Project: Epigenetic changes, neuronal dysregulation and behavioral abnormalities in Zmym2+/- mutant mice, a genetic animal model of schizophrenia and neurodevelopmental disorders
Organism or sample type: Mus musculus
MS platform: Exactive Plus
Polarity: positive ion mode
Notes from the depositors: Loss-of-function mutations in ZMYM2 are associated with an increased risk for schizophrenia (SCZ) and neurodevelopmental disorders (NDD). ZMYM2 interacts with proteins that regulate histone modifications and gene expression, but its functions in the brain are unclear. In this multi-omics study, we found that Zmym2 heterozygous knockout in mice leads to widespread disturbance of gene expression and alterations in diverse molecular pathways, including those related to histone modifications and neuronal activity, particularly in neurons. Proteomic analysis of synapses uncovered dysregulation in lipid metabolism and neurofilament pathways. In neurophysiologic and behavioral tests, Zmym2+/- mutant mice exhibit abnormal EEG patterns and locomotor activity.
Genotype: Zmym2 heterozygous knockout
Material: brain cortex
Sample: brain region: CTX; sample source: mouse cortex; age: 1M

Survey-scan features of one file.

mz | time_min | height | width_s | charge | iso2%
450.157 | 0.36 | 1.7e5 | 13 | 1 | -
449.153 | 0.38 | 7.2e5 | 13 | - | -
238.067 | 0.47 | 2.2e5 | 13 | - | -
274.873 | 0.56 | 2.0e5 | 1 | - | -
429.240 | 0.56 | 1.2e5 | 2 | 1 | 6
290.847 | 0.56 | 2.1e5 | 1 | - | -
265.111 | 0.57 | 2.2e5 | 3 | 1 | 6
380.027 | 0.57 | 2.2e5 | 1 | 1 | 13
364.053 | 0.57 | 2.0e5 | 1 | 1 | 8
222.988 | 0.57 | 2.1e5 | 2 | - | -
421.111 | 0.57 | 8.1e4 | 1 | - | -
222.028 | 0.57 | 6.7e5 | 2 | 1 | 7
449.117 | 0.57 | 4.5e5 | 1 | 1 | 5
465.091 | 0.57 | 1.9e5 | 1 | 1 | 11
459.036 | 0.57 | 1.6e5 | 2 | 1 | 19
260.196 | 0.57 | 1.1e5 | 4 | 1 | -
443.062 | 0.57 | 9.6e4 | 2 | - | -
361.039 | 0.57 | 9.0e4 | 1 | - | -
246.180 | 0.57 | 7.2e4 | 3 | - | -
323.083 | 0.58 | 2.6e5 | 1 | - | -
454.153 | 0.58 | 2.0e5 | 1 | - | -
433.143 | 0.58 | 1.8e5 | 1 | 1 | -
339.058 | 0.58 | 8.9e4 | 1 | - | -
345.066 | 0.58 | 7.6e4 | 1 | - | -
448.098 | 0.58 | 1.8e5 | 1 | 1 | 9
282.048 | 0.58 | 1.7e5 | 2 | 1 | 8
307.109 | 0.58 | 1.6e5 | 1 | 1 | -
438.179 | 0.58 | 1.5e5 | 1 | - | -
301.101 | 0.58 | 1.2e5 | 1 | - | -
411.161 | 0.58 | 1.1e5 | 2 | 1 | -
317.028 | 0.58 | 1.0e5 | 1 | - | -
333.003 | 0.58 | 8.0e4 | 2 | - | -
285.127 | 0.59 | 6.8e5 | 1 | 1 | -
416.197 | 0.59 | 3.9e5 | 1 | 1 | -
432.171 | 0.59 | 2.8e5 | 1 | 1 | 7
315.142 | 0.59 | 1.3e5 | 3 | 1 | -
547.266 | 0.59 | 1.2e5 | 1 | 1 | -
432.124 | 0.59 | 8.4e4 | 1 | - | -
397.143 | 0.59 | 8.0e4 | 2 | 1 | -
389.179 | 0.59 | 2.3e5 | 2 | 1 | -
231.170 | 0.59 | 2.1e5 | 3 | 1 | -
249.156 | 0.59 | 8.2e4 | 2 | - | -
282.119 | 0.60 | 1.5e5 | 4 | 1 | -
248.149 | 0.62 | 1.6e5 | 4 | - | -
438.113 | 0.62 | 1.2e5 | 3 | 1 | 8
245.160 | 0.62 | 1.2e5 | 3 | - | -
284.098 | 0.63 | 2.0e5 | 4 | - | -
269.087 | 0.64 | 4.5e5 | 5 | 1 | -
422.139 | 0.64 | 3.4e5 | 5 | 1 | -
372.151 | 0.64 | 3.0e5 | 5 | 1 | 3
415.156 | 0.64 | 7.3e4 | 3 | - | -
322.054 | 0.65 | 1.7e5 | 7 | - | -
443.082 | 0.65 | 7.2e5 | 4 | 1 | 7
229.154 | 0.65 | 2.2e5 | 3 | 1 | -
327.141 | 0.65 | 1.5e5 | 5 | 1 | -
437.138 | 0.65 | 7.2e4 | 4 | 1 | -
559.150 | 0.66 | 5.8e5 | 3 | 1 | 5
262.164 | 0.67 | 2.7e5 | 3 | 1 | -
306.080 | 0.68 | 8.2e4 | 6 | - | -
268.104 | 0.69 | 3.9e5 | 3 | 1 | -
229.032 | 0.69 | 1.8e5 | 7 | 1 | -
291.047 | 0.74 | 2.0e5 | 4 | 1 | 8
411.112 | 0.74 | 1.8e5 | 3 | 1 | -
488.156 | 0.76 | 7.4e4 | 3 | 1 | -
287.081 | 0.79 | 9.3e4 | 2 | - | -
446.260 | 0.79 | 8.5e4 | 3 | 1 | -
316.212 | 0.79 | 8.0e4 | 3 | 1 | -
220.117 | 0.80 | 3.8e5 | 2 | 1 | -
344.228 | 0.80 | 3.1e5 | 3 | 1 | -
388.254 | 0.80 | 3.1e5 | 3 | 1 | 3
242.100 | 0.80 | 3.1e5 | 2 | 1 | -
300.202 | 0.80 | 2.3e5 | 2 | 1 | -
283.175 | 0.80 | 1.8e5 | 2 | 1 | -
273.037 | 0.80 | 1.3e5 | 3 | 1 | 7
239.149 | 0.80 | 1.1e5 | 2 | 1 | -
491.138 | 0.80 | 8.0e4 | 2 | 1 | -
305.063 | 0.80 | 7.1e4 | 3 | - | -
264.217 | 0.80 | 6.6e5 | 3 | 1 | -
432.281 | 0.80 | 5.6e5 | 2 | 1 | 4
252.108 | 0.80 | 3.2e5 | 3 | 1 | -
470.146 | 0.80 | 2.3e5 | 4 | 1 | -
262.201 | 0.80 | 1.3e5 | 3 | 1 | -
228.196 | 0.80 | 8.6e4 | 3 | 1 | -
490.286 | 0.80 | 8.4e4 | 2 | 1 | -
260.222 | 0.81 | 2.9e5 | 3 | 1 | -
476.307 | 0.82 | 3.9e5 | 3 | 1 | 5
292.248 | 0.82 | 8.3e4 | 6 | - | -
257.099 | 0.83 | 8.8e4 | 4 | 1 | -
520.333 | 0.87 | 1.6e5 | 6 | 1 | -
264.216 | 2.41 | 1.2e5 | 31 | - | -
246.206 | 2.46 | 3.6e5 | 28 | - | -
279.236 | 2.46 | 9.7e4 | 27 | - | -
278.232 | 2.48 | 6.2e5 | 32 | - | -
292.248 | 2.64 | 3.2e5 | 20 | 1 | 2
476.306 | 2.67 | 7.2e4 | 10 | - | -
251.037 | 2.69 | 8.6e4 | 10 | 1 | -
271.115 | 2.71 | 1.5e5 | 28 | 1 | -
273.019 | 2.71 | 1.5e5 | 10 | - | -
260.222 | 2.72 | 1.4e5 | 18 | - | -
520.333 | 2.74 | 8.8e4 | 6 | - | -
379.248 | 2.75 | 9.2e4 | 5 | 2 | -
564.359 | 2.79 | 8.7e4 | 5 | 1 | -
401.262 | 2.81 | 1.0e5 | 4 | 2 | -
423.275 | 2.87 | 1.2e5 | 3 | 2 | -
251.037 | 2.89 | 1.4e5 | 10 | 1 | -
273.019 | 2.90 | 2.5e5 | 10 | - | -
445.288 | 2.92 | 1.3e5 | 4 | 2 | -
285.131 | 2.93 | 1.2e5 | 40 | - | -
467.301 | 2.96 | 1.2e5 | 3 | 2 | -
329.157 | 2.97 | 1.3e5 | 33 | 1 | -
489.314 | 2.99 | 1.3e5 | 3 | 2 | -
424.052 | 2.99 | 2.5e5 | 8 | 1 | 9
274.237 | 3.00 | 2.9e5 | 22 | 1 | -
307.267 | 3.00 | 1.3e5 | 6 | 1 | -
511.327 | 3.02 | 1.3e5 | 3 | 2 | -
246.160 | 3.04 | 1.0e5 | 8 | 1 | -
580.040 | 3.05 | 1.7e5 | 5 | - | -
533.341 | 3.05 | 1.0e5 | 4 | 2 | -
318.264 | 3.06 | 1.3e5 | 13 | - | -
423.275 | 3.06 | 7.1e4 | 3 | 2 | -
468.244 | 3.06 | 1.1e5 | 3 | - | -
317.120 | 3.07 | 1.8e5 | 6 | 1 | -
286.237 | 3.08 | 1.3e5 | 15 | - | -
555.354 | 3.08 | 9.9e4 | 3 | 2 | -
445.288 | 3.08 | 8.3e4 | 4 | 2 | -
269.136 | 3.10 | 9.2e4 | 46 | - | -
577.367 | 3.11 | 8.4e4 | 4 | 2 | -
240.207 | 3.14 | 8.1e4 | 16 | 1 | -
233.078 | 3.16 | 1.0e5 | 17 | - | -
244.191 | 3.16 | 1.9e5 | 10 | - | -
298.199 | 3.17 | 1.3e5 | 10 | - | -
288.253 | 3.18 | 3.9e5 | 6 | 1 | -
223.130 | 3.18 | 7.1e4 | 20 | - | -
241.203 | 3.19 | 1.2e5 | 5 | 2 | -
253.143 | 3.19 | 9.6e4 | 33 | - | -
339.141 | 3.19 | 1.0e5 | 19 | - | -
308.170 | 3.20 | 9.6e4 | 5 | - | -
291.144 | 3.20 | 7.3e4 | 14 | - | -
555.354 | 3.20 | 7.2e4 | 3 | 2 | -
227.126 | 3.21 | 1.1e5 | 24 | - | -
304.248 | 3.21 | 8.8e4 | 10 | - | -
323.146 | 3.21 | 7.4e4 | 31 | - | -
334.186 | 3.22 | 1.4e5 | 18 | 1 | -
327.141 | 3.23 | 6.1e5 | 12 | - | -
367.173 | 3.23 | 9.9e4 | 33 | - | -
244.227 | 3.23 | 7.1e4 | 6 | 1 | -
399.199 | 3.23 | 9.0e4 | 24 | - | -
295.152 | 3.24 | 9.9e4 | 35 | - | -
276.253 | 3.25 | 7.1e4 | 6 | - | -
413.178 | 3.25 | 9.9e4 | 12 | 1 | -
309.227 | 3.26 | 1.8e5 | 9 | 1 | -
268.019 | 3.27 | 9.9e4 | 8 | 1 | -
328.145 | 3.28 | 1.0e5 | 11 | - | -
341.157 | 3.28 | 1.6e5 | 13 | - | -
332.279 | 3.28 | 1.1e5 | 5 | 1 | -
396.223 | 3.29 | 7.3e4 | 11 | - | -
401.178 | 3.30 | 2.7e5 | 11 | - | -
318.264 | 3.30 | 5.4e5 | 4 | 1 | 2
254.172 | 3.30 | 2.1e5 | 8 | 1 | -
487.049 | 3.30 | 1.1e5 | 3 | - | -
299.147 | 3.30 | 1.0e5 | 12 | 1 | -
482.094 | 3.30 | 8.6e4 | 3 | 1 | -
277.128 | 3.30 | 7.2e4 | 5 | - | -
322.186 | 3.31 | 1.1e5 | 12 | - | -
236.167 | 3.31 | 7.7e4 | 20 | - | -
369.188 | 3.32 | 1.5e5 | 29 | 1 | -
415.194 | 3.32 | 1.5e5 | 9 | - | -
410.238 | 3.32 | 1.1e5 | 9 | - | -
336.201 | 3.32 | 2.5e5 | 12 | - | -
254.222 | 3.33 | 2.7e5 | 7 | - | -
311.146 | 3.33 | 1.9e5 | 30 | - | -
291.243 | 3.33 | 7.3e4 | 6 | - | -
475.215 | 3.33 | 1.4e5 | 8 | 1 | -
489.231 | 3.35 | 8.0e4 | 8 | 1 | -
376.233 | 3.36 | 7.3e4 | 26 | - | -
318.191 | 3.37 | 1.7e5 | 9 | - | -
343.173 | 3.37 | 9.8e4 | 19 | - | -
237.148 | 3.38 | 1.7e5 | 29 | - | -
684.344 | 3.38 | 1.2e5 | 3 | 1 | -
466.228 | 3.38 | 1.1e5 | 3 | - | -
381.188 | 3.38 | 7.7e4 | 32 | - | -
464.285 | 3.38 | 7.4e4 | 4 | 1 | -
302.269 | 3.39 | 4.6e5 | 4 | 1 | -
377.180 | 3.39 | 3.0e5 | 3 | 1 | 11
249.196 | 3.40 | 1.3e5 | 4 | 1 | -
325.162 | 3.40 | 1.1e5 | 42 | 1 | -
297.168 | 3.40 | 7.7e4 | 41 | - | -
459.220 | 3.41 | 1.3e5 | 13 | 1 | -
313.162 | 3.41 | 1.3e5 | 19 | 1 | -
508.311 | 3.41 | 8.1e4 | 3 | - | -
258.206 | 3.41 | 7.4e4 | 4 | - | -
504.040 | 3.42 | 1.1e5 | 4 | 1 | 39
397.183 | 3.42 | 7.7e4 | 31 | - | -
309.168 | 3.42 | 9.5e4 | 33 | 1 | -
258.242 | 3.42 | 7.4e4 | 4 | - | -
290.269 | 3.43 | 1.0e5 | 3 | 1 | -
327.178 | 3.43 | 9.2e4 | 31 | - | -
225.109 | 3.44 | 1.8e5 | 6 | - | -
383.204 | 3.44 | 7.9e4 | 37 | - | -
399.178 | 3.45 | 2.0e5 | 3 | 1 | -
